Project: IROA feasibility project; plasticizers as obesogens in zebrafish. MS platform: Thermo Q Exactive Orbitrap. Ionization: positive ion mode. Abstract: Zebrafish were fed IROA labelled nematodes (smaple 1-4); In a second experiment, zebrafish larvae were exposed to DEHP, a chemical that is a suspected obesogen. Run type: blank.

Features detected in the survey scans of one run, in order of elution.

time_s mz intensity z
528 108.518 2.9e4 -
529 140.055 5.3e4 -
529 154.990 8.4e4 -
529 90.550 7.6e4 -
529 110.009 2.8e4 -
529 91.542 2.6e4 -
529 238.114 1.9e4 -
529 459.254 1.8e4 -
530 217.133 7.1e4 1
530 128.546 3.4e4 -
530 188.128 2.5e4 -
530 90.507 6.8e4 -
530 114.026 2.3e4 -
530 115.075 2.0e4 -
530 183.101 1.7e4 -
530 95.086 2.8e4 -
530 90.009 1.8e4 -
531 109.022 1.0e5 -
531 90.521 8.6e4 -
531 329.156 2.6e4 -
531 176.125 1.6e4 -
531 187.144 2.1e4 -
531 83.517 8.8e4 -
531 175.133 3.7e4 -
531 101.509 1.9e4 -
531 190.003 1.6e4 -
532 102.006 8.9e4 -
532 73.532 7.8e4 -
532 70.514 4.3e4 -
532 363.237 1.9e4 -
532 197.115 7.0e4 -
532 77.999 5.3e4 -
532 205.133 2.6e4 -
533 81.541 1.7e4 -
533 77.998 4.6e4 -
533 225.109 2.3e4 -
533 251.125 2.2e4 -
534 171.564 3.4e4 -
534 81.014 2.8e4 -
534 280.174 1.6e4 -
534 245.137 1.0e5 1
534 227.127 2.2e4 -
535 82.019 5.2e4 -
535 223.130 2.2e4 -
535 83.037 6.7e4 -
535 182.190 2.7e4 -
535 83.517 8.1e4 -
535 91.505 3.3e4 -
536 179.063 9.9e4 1
536 91.524 1.2e5 -
536 262.165 2.0e4 -
536 234.133 5.5e4 -
537 271.114 6.1e4 -
537 345.226 3.8e4 -
537 201.096 3.1e4 -
537 213.159 2.2e4 -
537 90.505 9.3e4 -
537 363.237 4.8e4 1
537 255.943 4.6e4 -
537 213.185 4.1e4 -
537 82.519 2.7e4 -
538 77.999 5.3e4 -
538 131.533 5.3e4 -
538 195.174 5.3e4 -
538 177.164 5.2e4 -
538 132.531 1.8e4 -
538 365.119 9.1e4 1
538 104.507 2.0e4 -
538 105.021 2.0e4 -
538 174.091 1.9e4 -
538 331.208 1.1e5 1
538 70.514 5.3e4 -
538 326.253 3.4e4 1
539 102.061 9.1e4 -
539 175.090 1.7e4 -
539 111.117 3.5e4 -
539 114.026 1.9e4 -
539 285.130 3.3e4 -
539 112.520 2.5e4 -
539 83.536 7.9e4 -
539 83.037 6.8e4 -
540 103.031 1.1e5 -
540 134.072 2.8e4 -
540 81.501 1.9e4 -
540 102.007 8.8e4 -
540 207.099 2.9e4 -
540 134.992 1.8e4 -
540 215.127 1.8e4 -
541 129.127 1.2e5 -
541 363.236 5.7e4 1
541 201.096 3.9e4 -
541 341.157 1.7e4 -
541 152.036 1.8e4 -
541 74.531 1.6e4 -
542 210.101 1.8e4 -
542 221.609 8.8e4 -
542 291.195 2.9e4 -
542 385.218 2.8e4 -
542 346.231 2.4e4 -
542 90.549 1.0e5 -
542 309.206 2.5e4 -
542 129.052 1.8e4 -
542 224.185 1.1e5 1
543 151.096 1.8e4 -
543 252.216 2.3e4 -
543 235.094 2.1e4 -
543 99.506 1.8e4 -
543 183.132 1.8e4 -
543 279.156 3.1e4 -
543 184.485 2.2e4 -
543 154.058 1.8e4 -
544 101.509 1.9e4 -
544 345.227 1.1e5 -
544 77.999 5.0e4 -
544 327.216 3.1e4 -
544 145.122 2.2e4 -
544 73.532 6.9e4 -
544 380.264 5.2e4 1
544 81.014 2.7e4 -
544 222.110 2.7e4 -
544 210.101 2.6e4 -
545 83.517 8.2e4 -
545 91.524 1.2e5 -
545 73.532 6.6e4 -
545 82.519 3.1e4 -
545 232.169 2.2e4 -
545 107.033 1.8e4 -
545 177.127 6.4e4 1
546 91.528 3.5e4 -
546 99.505 2.4e4 -
546 88.509 1.8e4 -
547 90.550 8.8e4 -
547 102.063 8.3e4 -
547 99.559 1.8e4 -
547 81.541 1.8e4 -
547 73.532 7.6e4 -
547 114.026 1.7e4 -
547 90.504 1.0e5 -
547 102.007 9.5e4 -
547 363.236 4.9e4 1
547 81.501 2.2e4 -
548 83.037 5.5e4 -
548 102.061 1.0e5 -
548 90.506 7.7e4 -
548 83.536 7.4e4 -
548 139.497 2.4e4 -
548 237.147 1.8e4 -
549 99.014 8.2e4 -
549 171.005 4.2e4 -
549 91.524 1.1e5 -
549 97.534 5.4e4 -
549 102.091 2.0e4 -
550 146.499 2.3e4 -
550 81.500 2.0e4 -
550 83.517 8.1e4 -
550 441.244 3.1e4 1
550 329.156 1.8e4 -
550 77.999 4.7e4 -
550 90.009 1.9e4 -
550 90.436 1.6e4 -
550 81.539 2.4e4 -
550 183.138 2.0e4 -
551 83.517 7.8e4 -
551 89.008 1.6e4 -
551 167.106 2.3e4 -
551 81.502 1.7e4 -
551 207.099 1.7e4 -
551 223.130 3.8e4 -
552 269.135 6.9e4 -
552 83.037 6.8e4 -
552 159.963 1.8e4 -
552 99.557 3.1e4 -
552 83.536 9.0e4 -
552 167.070 1.8e4 -
552 281.172 3.0e4 -
553 177.148 6.5e4 -
553 72.009 3.5e4 -
553 199.130 9.4e4 1
553 100.014 2.1e4 -
554 139.111 3.0e4 -
554 99.505 2.7e4 -
554 102.091 2.0e4 -
554 277.141 6.9e4 1
554 143.106 6.2e4 -
554 221.114 3.1e4 -
554 157.122 2.8e4 -
554 81.014 2.8e4 -
554 227.127 1.9e4 -
554 208.130 1.7e4 -
554 219.137 6.5e4 1
554 73.532 6.4e4 -
554 268.085 5.1e4 -
554 134.546 4.7e4 -
554 209.117 3.6e4 -
554 107.085 2.4e4 -
554 175.573 2.4e4 -
554 181.122 2.0e4 -
554 153.033 1.8e4 -
554 211.094 4.2e4 -
554 153.091 4.0e4 -
554 97.101 2.6e4 -
554 144.053 2.5e4 -
554 90.020 1.7e4 -
555 88.509 1.9e4 -
555 73.532 6.8e4 -
555 251.184 4.7e4 -
555 268.211 4.1e4 -
555 273.167 2.8e4 -
555 83.517 8.0e4 -
555 74.530 1.8e4 -
555 81.502 1.8e4 -
556 344.242 1.8e4 -
557 108.536 3.7e4 -
557 90.502 7.7e4 -
557 82.019 4.4e4 -
557 141.127 2.9e4 -
557 126.005 1.8e4 -
557 102.006 9.3e4 -
557 81.500 1.8e4 -
558 131.533 4.2e4 -
558 147.062 3.0e4 -
558 441.244 3.2e4 -
558 173.117 2.7e4 -
558 108.518 2.4e4 -
558 83.517 7.0e4 -
558 109.101 4.7e4 -
559 195.099 2.3e4 -
559 102.061 9.2e4 -
559 81.014 3.1e4 -
559 97.029 1.9e4 -
559 90.436 1.8e4 -
559 101.926 1.6e4 -
560 90.505 9.0e4 -
560 168.016 9.5e4 -
560 102.007 9.5e4 -
560 99.504 2.5e4 -
561 155.047 3.0e4 -
561 102.061 1.0e5 -
561 205.059 5.0e4 -
561 155.504 2.9e4 -
561 140.010 2.6e4 -
561 82.519 2.0e4 -
561 103.507 2.0e4 -
561 239.125 1.7e4 -
562 73.532 8.9e4 -
562 83.537 7.1e4 -
562 90.507 7.0e4 -
562 99.557 2.8e4 -
562 241.068 2.2e4 -
562 156.067 1.1e5 2
562 222.170 9.2e4 1
562 83.517 8.8e4 -
562 135.554 5.4e4 -
562 229.084 3.7e4 -
562 82.519 3.2e4 -
562 98.515 2.3e4 -
562 159.065 2.2e4 -
562 81.540 2.1e4 -
562 275.080 1.8e4 -
562 267.120 1.7e4 -
563 144.559 1.2e5 -
563 201.112 8.4e4 1
563 234.169 2.2e4 -
563 118.984 1.7e4 -
563 83.037 6.2e4 -
563 223.093 2.2e4 -
563 88.509 1.9e4 -
563 77.999 5.0e4 -
563 256.169 5.0e4 1
563 161.059 2.0e4 -
563 82.019 3.8e4 -
563 134.991 1.8e4 -
564 273.954 1.7e4 -
564 83.517 8.2e4 -
564 91.505 3.7e4 -
564 73.532 7.4e4 -
564 130.522 5.9e4 -
564 110.009 2.6e4 -
565 83.038 4.2e4 -
565 251.125 2.6e4 -
565 115.016 2.1e4 -
565 239.162 1.7e4 -
565 208.039 9.1e4 -
565 211.169 7.0e4 -
565 91.505 2.9e4 -
565 83.517 7.2e4 -
566 102.007 1.0e5 -
566 99.505 2.8e4 -
566 169.009 1.7e4 -
567 245.137 3.2e4 -
567 267.120 2.7e4 -
567 127.075 2.0e4 -
567 83.536 8.0e4 -
567 94.521 5.2e4 -
567 171.138 2.6e4 -
567 73.532 6.9e4 -
567 88.525 1.9e4 -
567 127.990 1.6e4 -
567 90.503 9.1e4 -
567 100.533 2.3e4 -
567 100.014 2.1e4 -
567 142.505 1.8e4 -
567 88.509 1.7e4 -
568 91.524 1.3e5 -
568 83.517 8.3e4 -
568 114.497 3.9e4 -
568 85.076 1.6e4 -
568 203.111 2.4e4 -
568 89.107 1.7e4 -
569 367.269 6.4e4 1
569 384.295 8.0e4 1
569 102.509 4.0e4 -
569 183.101 2.8e4 -
569 216.159 2.6e4 -
569 99.080 1.9e4 -
569 198.149 1.8e4 -
569 345.227 8.7e4 1
569 389.251 7.5e4 1
569 90.506 6.3e4 -
569 155.059 3.9e4 -
569 82.519 2.9e4 -
569 212.604 4.3e4 -
569 367.209 2.1e4 -
570 91.505 3.1e4 -
570 239.125 6.2e4 1
570 99.505 2.7e4 -
570 143.551 1.8e4 -
570 184.115 9.3e4 -
570 441.244 2.7e4 -
570 90.008 1.6e4 -
570 309.205 1.6e4 -
570 175.057 2.7e4 -
570 114.026 1.6e4 -
571 141.091 8.1e4 -
571 73.532 7.6e4 -
571 90.506 7.0e4 -
571 99.557 2.6e4 -
571 97.028 1.6e4 -
571 327.216 5.4e4 1
572 277.141 1.6e4 -
572 291.195 2.1e4 -
572 88.509 1.6e4 -
573 90.507 7.2e4 -
573 167.106 2.2e4 -
573 214.122 4.4e4 -
573 73.532 8.0e4 -
573 106.029 5.6e4 -
573 181.122 3.1e4 -
573 441.244 2.7e4 -
573 83.517 7.4e4 -
573 157.122 2.3e4 -
574 207.123 3.0e4 -
574 221.114 2.1e4 -
574 70.514 4.8e4 -
574 113.518 2.0e4 -
575 91.524 1.2e5 -
575 73.532 7.3e4 -
575 102.007 9.5e4 -
575 102.063 6.2e4 -
575 83.517 8.1e4 -
575 83.037 6.3e4 -
576 130.159 5.3e4 -
576 82.518 2.5e4 -
576 126.005 2.0e4 -
576 118.047 1.7e4 -
576 184.123 5.4e4 -
576 227.128 2.1e4 -
576 108.023 2.0e4 -
576 101.509 1.8e4 -
577 240.193 9.2e4 1
577 90.507 6.3e4 -
577 99.507 1.8e4 -
577 174.185 1.2e5 1
577 81.014 2.8e4 -
577 123.080 3.5e4 -
577 179.106 3.5e4 -
577 205.083 3.4e4 -
578 90.506 8.0e4 -
578 110.009 2.5e4 -
578 248.169 1.8e4 -
578 142.948 1.7e4 -
578 83.536 7.8e4 -
578 183.101 2.1e4 -
579 223.169 2.9e4 -
579 82.519 2.3e4 -
579 153.091 2.3e4 -
579 73.532 8.4e4 -
579 345.227 4.5e4 -
579 141.071 5.1e4 -
580 91.505 3.3e4 -
580 99.506 1.8e4 -
580 161.096 1.0e5 1
580 135.554 6.7e4 -
580 130.492 3.0e4 -
581 296.970 1.6e4 -
581 102.061 1.1e5 -
581 90.548 9.4e4 -
581 137.096 2.3e4 -
581 91.504 2.8e4 -
581 293.135 2.4e4 -
